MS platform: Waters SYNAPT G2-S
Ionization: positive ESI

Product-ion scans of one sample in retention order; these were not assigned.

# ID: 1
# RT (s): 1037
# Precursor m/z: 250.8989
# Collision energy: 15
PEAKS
'185.884': 1000
'132.901': 521
'169.928': 396
'188.936': 375
'218.842': 292

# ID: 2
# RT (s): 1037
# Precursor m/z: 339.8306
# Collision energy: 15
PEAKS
'264.797': 1000
'279.866': 568
'305.971': 558
'178.945': 463
'204.831': 442
'233.836': 400
'265.830': 380
'284.806': 368
'191.849': 358
'126.987': 326

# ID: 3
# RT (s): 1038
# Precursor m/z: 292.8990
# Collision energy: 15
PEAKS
'250.843': 1000
'145.076': 577
'211.888': 558
'113.871': 500
'290.750': 500
'178.945': 365
'230.880': 365
'155.881': 308
'202.895': 289
'209.870': 289

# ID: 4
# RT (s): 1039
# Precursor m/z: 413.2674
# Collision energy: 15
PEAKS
'413.271': 1000
'281.038': 733
'307.913': 661
'204.832': 575
'353.794': 546
'278.840': 532
'217.864': 503
'222.975': 503
'244.839': 489
'314.804': 474

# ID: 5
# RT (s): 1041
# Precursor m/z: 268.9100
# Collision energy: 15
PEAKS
'160.919': 1000
'228.886': 902
'192.849': 705
'255.123': 561
'209.878': 463
'209.836': 439
'145.113': 415

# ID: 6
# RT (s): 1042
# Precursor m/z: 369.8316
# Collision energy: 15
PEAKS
'229.868': 1000
'220.882': 755
'236.842': 755
'231.827': 711
'249.840': 689
'136.060': 667
'172.169': 645
'227.878': 645
'244.802': 622
'309.772': 600

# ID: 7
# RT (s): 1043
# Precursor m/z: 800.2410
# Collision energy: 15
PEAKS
'783.618': 1000
'575.729': 930
'786.369': 860
'397.196': 791
'619.494': 791
'764.590': 744
'675.633': 721
'721.648': 721
'618.703': 698
'432.065': 674

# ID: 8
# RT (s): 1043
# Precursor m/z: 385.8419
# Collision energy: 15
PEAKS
'295.844': 1000
'256.847': 900
'254.847': 562
'136.929': 544
'249.814': 456
'262.832': 405
'277.833': 392
'361.847': 392
'212.861': 380
'264.802': 380

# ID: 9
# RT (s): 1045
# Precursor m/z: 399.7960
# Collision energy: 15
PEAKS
'386.926': 1000
'116.937': 932
'320.812': 841
'249.837': 682
'318.308': 682
'306.192': 659
'297.869': 591
'315.192': 591
'136.061': 568
'277.806': 568

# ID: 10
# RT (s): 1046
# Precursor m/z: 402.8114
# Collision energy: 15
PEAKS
'344.812': 1000
'282.809': 797
'265.801': 672
'338.793': 625
'241.863': 562
'252.832': 562
'212.882': 500
'239.881': 469
'358.807': 469
'365.221': 469

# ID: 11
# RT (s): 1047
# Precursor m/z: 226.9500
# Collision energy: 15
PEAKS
'118.221': 1000
'124.634': 791
'166.642': 532
'113.466': 516
'110.799': 464
'202.519': 436
'107.319': 355

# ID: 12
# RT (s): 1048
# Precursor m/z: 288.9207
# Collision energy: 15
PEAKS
'212.868': 1000
'210.873': 594
'194.857': 458
'172.861': 417
'138.912': 344
'160.884': 250
'229.882': 240
'128.876': 198
'193.882': 198
'230.883': 198

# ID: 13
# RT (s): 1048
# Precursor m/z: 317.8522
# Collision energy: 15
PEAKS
'244.054': 1000
'190.869': 696
'233.083': 594
'208.834': 435
'191.919': 348
'241.303': 333
'258.875': 319
'192.849': 304
'206.824': 304
'244.877': 304

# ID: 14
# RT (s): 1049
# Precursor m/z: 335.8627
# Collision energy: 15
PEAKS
'188.840': 1000
'187.831': 894
'224.907': 842
'204.834': 745
'275.794': 702
'171.856': 681
'211.991': 681
'225.916': 596
'256.847': 596
'224.951': 553

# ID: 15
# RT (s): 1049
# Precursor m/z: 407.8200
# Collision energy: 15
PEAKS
'326.805': 1000
'264.801': 999
'326.798': 964
'371.799': 667
'238.971': 598
'282.812': 519
'329.808': 503
'189.801': 488
'213.859': 456
'264.788': 448

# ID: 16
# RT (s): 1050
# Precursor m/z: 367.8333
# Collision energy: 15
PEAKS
'249.833': 1000
'334.827': 1000
'262.328': 921
'245.808': 710
'190.879': 684
'333.792': 684
'345.781': 684
'209.861': 631
'232.867': 631
'289.839': 631

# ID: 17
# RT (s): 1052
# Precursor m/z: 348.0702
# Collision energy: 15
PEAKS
'204.834': 1000
'136.061': 536
'222.846': 262
'266.839': 252
'202.837': 220
'222.839': 207
'205.831': 189
'156.888': 169
'287.857': 157
'267.834': 146

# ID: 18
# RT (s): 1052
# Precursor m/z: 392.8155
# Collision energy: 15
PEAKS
'156.890': 1000
'340.998': 693
'259.749': 580
'228.819': 542
'212.839': 407
'196.154': 386
'259.916': 364
'379.044': 364
'248.868': 341
'245.832': 318

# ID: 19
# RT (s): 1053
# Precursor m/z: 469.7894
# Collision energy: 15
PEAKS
'378.781': 1000
'318.804': 818
'208.835': 709
'219.169': 636
'316.783': 618
'306.778': 582
'319.757': 545
'180.850': 509
'207.848': 509
'294.809': 509

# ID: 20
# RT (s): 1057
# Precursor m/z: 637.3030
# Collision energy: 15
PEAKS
'376.140': 1000
'514.252': 938
'477.569': 729
'541.678': 708
'406.887': 688
'380.765': 583
'381.049': 583
'297.087': 562
'488.212': 562
'599.698': 562

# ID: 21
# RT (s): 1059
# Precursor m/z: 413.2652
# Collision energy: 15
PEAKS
'265.805': 1000
'368.772': 654
'295.809': 589
'355.799': 589
'355.764': 514
'302.814': 421
'323.804': 411
'311.812': 383
'356.771': 346
'141.073': 336

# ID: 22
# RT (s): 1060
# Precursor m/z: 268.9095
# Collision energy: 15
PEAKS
'225.890': 1000
'226.923': 509
'203.210': 491
'190.899': 473
'132.904': 400
'247.906': 291
'182.932': 273

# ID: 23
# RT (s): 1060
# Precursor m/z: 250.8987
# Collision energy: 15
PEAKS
'107.088': 1000
'166.922': 554
'182.779': 389

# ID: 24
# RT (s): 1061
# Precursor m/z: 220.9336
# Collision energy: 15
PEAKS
'142.794': 1000
'216.556': 875

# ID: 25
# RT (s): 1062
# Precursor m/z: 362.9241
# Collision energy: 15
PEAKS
'111.970': 1000
'260.828': 536
'289.837': 366
'124.073': 365
'293.789': 322
'209.913': 303
'109.028': 302
'195.908': 286
'232.809': 259
'116.942': 241

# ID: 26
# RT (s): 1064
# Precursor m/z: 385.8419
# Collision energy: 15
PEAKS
'311.805': 1000
'302.801': 954
'225.941': 721
'275.858': 721
'283.141': 674
'154.132': 628
'240.146': 628
'257.851': 628
'315.854': 628
'184.985': 604

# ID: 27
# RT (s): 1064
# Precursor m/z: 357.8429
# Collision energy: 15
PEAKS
'312.082': 1000
'249.837': 692
'194.068': 600
'268.844': 600
'129.044': 584
'248.831': 554
'196.919': 523
'206.828': 523
'125.964': 492
'215.869': 461

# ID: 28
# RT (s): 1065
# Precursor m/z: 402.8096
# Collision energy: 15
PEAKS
'172.865': 1000
'241.873': 851
'295.819': 766
'279.820': 745
'229.838': 681
'287.860': 638
'296.846': 596
'316.812': 596
'355.768': 596
'350.937': 575

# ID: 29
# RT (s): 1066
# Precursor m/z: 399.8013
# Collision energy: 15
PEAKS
'311.835': 1000
'337.778': 885
'188.927': 738
'314.813': 705
'245.782': 659
'310.798': 623
'296.222': 558
'282.820': 492
'213.850': 475
'295.838': 443

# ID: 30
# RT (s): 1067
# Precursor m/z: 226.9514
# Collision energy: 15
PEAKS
'128.581': 1000
'182.704': 609
'207.535': 478
'196.546': 435
'192.091': 348
'197.171': 326

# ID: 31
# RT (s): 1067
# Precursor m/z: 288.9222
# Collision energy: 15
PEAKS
'213.918': 1000
'212.868': 887
'188.840': 765
'255.856': 765
'186.905': 735
'230.846': 618
'188.874': 588
'175.874': 583
'171.874': 559
'122.946': 529

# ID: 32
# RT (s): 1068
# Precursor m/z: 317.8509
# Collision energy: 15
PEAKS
'207.837': 1000
'184.888': 976
'257.857': 805
'273.884': 585
'178.075': 561
'189.067': 537
'191.848': 512
'254.096': 488
'284.882': 488
'163.917': 463

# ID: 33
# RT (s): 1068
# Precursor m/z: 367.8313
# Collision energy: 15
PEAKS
'305.827': 1000
'267.844': 982
'204.830': 839
'233.861': 821
'320.307': 804
'248.834': 732
'288.743': 625
'308.859': 589
'293.825': 554
'329.806': 518

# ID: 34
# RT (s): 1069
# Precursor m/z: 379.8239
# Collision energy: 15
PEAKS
'263.838': 1000
'325.794': 983
'252.840': 915
'140.960': 864
'319.795': 712
'189.947': 661
'271.816': 610
'258.798': 542
'136.879': 508
'207.863': 475

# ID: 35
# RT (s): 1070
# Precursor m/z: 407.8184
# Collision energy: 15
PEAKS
'298.805': 1000
'138.081': 896
'188.863': 809
'282.813': 744
'272.990': 700
'334.806': 700
'320.773': 678
'208.888': 676
'117.089': 656
'220.969': 612

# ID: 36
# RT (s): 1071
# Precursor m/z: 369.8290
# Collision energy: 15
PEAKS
'335.836': 1000
'279.800': 900
'146.936': 671
'356.222': 586
'309.808': 529
'282.840': 514
'251.822': 473
'241.824': 471
'114.091': 457
'158.045': 428

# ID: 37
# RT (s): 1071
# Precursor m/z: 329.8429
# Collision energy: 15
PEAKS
'228.078': 1000
'248.816': 507
'249.837': 507
'128.888': 493
'288.845': 465
'267.883': 451
'205.883': 408
'272.839': 408
'214.910': 394
'287.847': 380

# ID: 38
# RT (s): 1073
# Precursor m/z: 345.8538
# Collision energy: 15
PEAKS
'204.832': 1000
'136.062': 801
'118.124': 537
'324.347': 479
'249.836': 459
'270.849': 361
'248.820': 342
'335.718': 332
'197.868': 322
'218.834': 322

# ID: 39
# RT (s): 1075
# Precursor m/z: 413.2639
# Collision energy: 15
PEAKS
'281.810': 1000
'265.802': 971
'265.810': 848
'347.240': 835
'259.767': 815
'241.728': 796
'301.147': 738
'267.812': 660
'357.799': 660
'277.760': 622

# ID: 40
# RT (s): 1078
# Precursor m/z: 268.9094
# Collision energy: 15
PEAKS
'266.931': 1000
'266.060': 919
'171.860': 729
'180.892': 729
'200.841': 703
'208.916': 622
'151.005': 595
'122.939': 567
'211.883': 567
'191.853': 514

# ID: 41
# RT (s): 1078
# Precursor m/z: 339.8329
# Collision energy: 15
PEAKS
'236.051': 1000
'278.799': 902
'253.867': 708
'152.921': 659
'197.030': 659
'206.901': 634
'209.884': 585
'280.852': 561
'296.914': 537
'194.827': 512

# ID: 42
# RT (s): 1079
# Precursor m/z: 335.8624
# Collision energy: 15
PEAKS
'108.940': 1000
'188.841': 871
'116.918': 856
'290.792': 837
'132.906': 814
'155.055': 791
'234.845': 651
'317.813': 628
'169.863': 582
'144.865': 558

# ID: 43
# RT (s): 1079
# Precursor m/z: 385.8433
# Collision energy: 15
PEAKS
'256.845': 1000
'265.793': 904
'338.129': 801
'286.793': 678
'303.795': 616
'368.834': 616
'255.848': 555
'283.822': 555
'309.799': 534
'314.870': 534

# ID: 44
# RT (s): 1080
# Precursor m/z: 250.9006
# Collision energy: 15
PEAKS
'136.976': 1000
'148.100': 885

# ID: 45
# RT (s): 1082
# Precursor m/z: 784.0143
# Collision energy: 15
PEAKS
'559.699': 1000
'439.258': 850
'708.664': 850
'718.672': 775
'465.956': 725
'702.273': 725
'351.906': 675
'652.068': 650
'585.711': 600
'615.039': 575

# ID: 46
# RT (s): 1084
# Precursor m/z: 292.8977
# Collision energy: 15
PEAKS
'132.904': 1000
'198.905': 711
'234.818': 629
'138.911': 618
'209.840': 578
'128.874': 548
'276.906': 533
'255.873': 511
'224.883': 489
'202.842': 422

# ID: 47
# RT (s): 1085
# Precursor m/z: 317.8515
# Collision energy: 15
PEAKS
'171.863': 1000
'180.894': 722
'246.807': 667
'279.221': 611
'254.850': 593
'248.889': 556
'289.836': 537
'296.869': 519
'275.849': 481
'227.892': 463

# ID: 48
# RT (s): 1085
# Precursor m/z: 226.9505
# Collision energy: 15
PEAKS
'108.483': 1000
'124.251': 396
'156.891': 396

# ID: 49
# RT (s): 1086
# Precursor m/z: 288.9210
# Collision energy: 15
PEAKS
'189.872': 1000
'148.064': 906
'232.837': 841
'175.877': 812
'186.861': 781
'217.011': 750
'231.839': 750
'191.826': 656
'193.871': 619
'178.852': 594

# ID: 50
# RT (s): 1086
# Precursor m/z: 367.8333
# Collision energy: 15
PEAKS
'285.874': 1000
'288.064': 480
'209.870': 440
'309.803': 440
'334.986': 427
'190.878': 413
'278.866': 413
'311.841': 413
'246.875': 400
'189.983': 373

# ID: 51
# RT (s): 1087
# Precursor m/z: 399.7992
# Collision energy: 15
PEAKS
'248.836': 1000
'363.800': 1000
'250.823': 617
'224.879': 600
'337.771': 583
'262.828': 533
'318.763': 533
'360.771': 533
'287.956': 520
'280.795': 500

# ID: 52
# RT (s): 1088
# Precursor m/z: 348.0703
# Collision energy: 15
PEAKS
'204.833': 1000
'136.061': 814
'266.833': 419
'222.844': 238
'249.834': 237
'228.819': 228
'209.873': 172
'119.037': 129
'212.897': 129
'157.894': 115

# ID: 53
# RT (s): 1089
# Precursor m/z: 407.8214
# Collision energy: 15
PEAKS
'264.802': 1000
'326.801': 776
'349.764': 724
'343.812': 532
'277.775': 511
'272.853': 489
'306.809': 415
'279.839': 404
'373.792': 404
'136.063': 394

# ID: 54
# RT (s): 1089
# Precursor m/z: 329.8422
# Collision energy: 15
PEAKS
'293.829': 1000
'232.827': 777
'308.873': 759
'140.917': 741
'263.835': 650
'112.925': 614
'255.734': 524
'214.912': 488
'186.831': 470
'249.827': 470

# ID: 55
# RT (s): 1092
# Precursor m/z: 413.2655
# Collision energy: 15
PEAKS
'265.803': 1000
'357.807': 926
'204.838': 778
'352.796': 611
'200.877': 610
'366.765': 593
'263.774': 556
'295.750': 556
'296.809': 556
'122.951': 537

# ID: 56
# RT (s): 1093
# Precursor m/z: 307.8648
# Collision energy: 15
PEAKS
'209.874': 1000
'227.885': 408
'250.900': 323
'211.878': 163
'210.883': 118
'211.870': 114
'288.790': 103
'207.876': 96
'228.893': 90
'192.868': 86

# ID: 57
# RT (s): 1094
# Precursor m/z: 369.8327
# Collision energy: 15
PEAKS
'174.074': 1000
'255.108': 889
'173.859': 755
'310.822': 746
'280.788': 733
'186.869': 711
'284.864': 667
'266.999': 645
'267.845': 622
'279.803': 622

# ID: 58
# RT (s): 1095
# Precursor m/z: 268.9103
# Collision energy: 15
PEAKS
'162.908': 1000
'206.903': 586
'255.294': 586
'240.048': 552
'176.843': 448
'252.949': 448
'193.870': 414
'212.946': 414
'263.899': 362
'113.966': 328

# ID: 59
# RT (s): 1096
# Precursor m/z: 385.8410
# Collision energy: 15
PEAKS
'264.802': 1000
'285.796': 597
'282.808': 569
'109.051': 514
'281.846': 514
'256.847': 486
'208.904': 417
'246.857': 403
'222.903': 389
'213.906': 375

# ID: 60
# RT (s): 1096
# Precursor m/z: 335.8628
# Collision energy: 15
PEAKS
'279.867': 1000
'205.840': 976
'214.067': 810
'286.791': 786
'187.835': 762
'229.043': 762
'201.883': 738
'274.893': 738
'281.036': 738
'292.823': 738
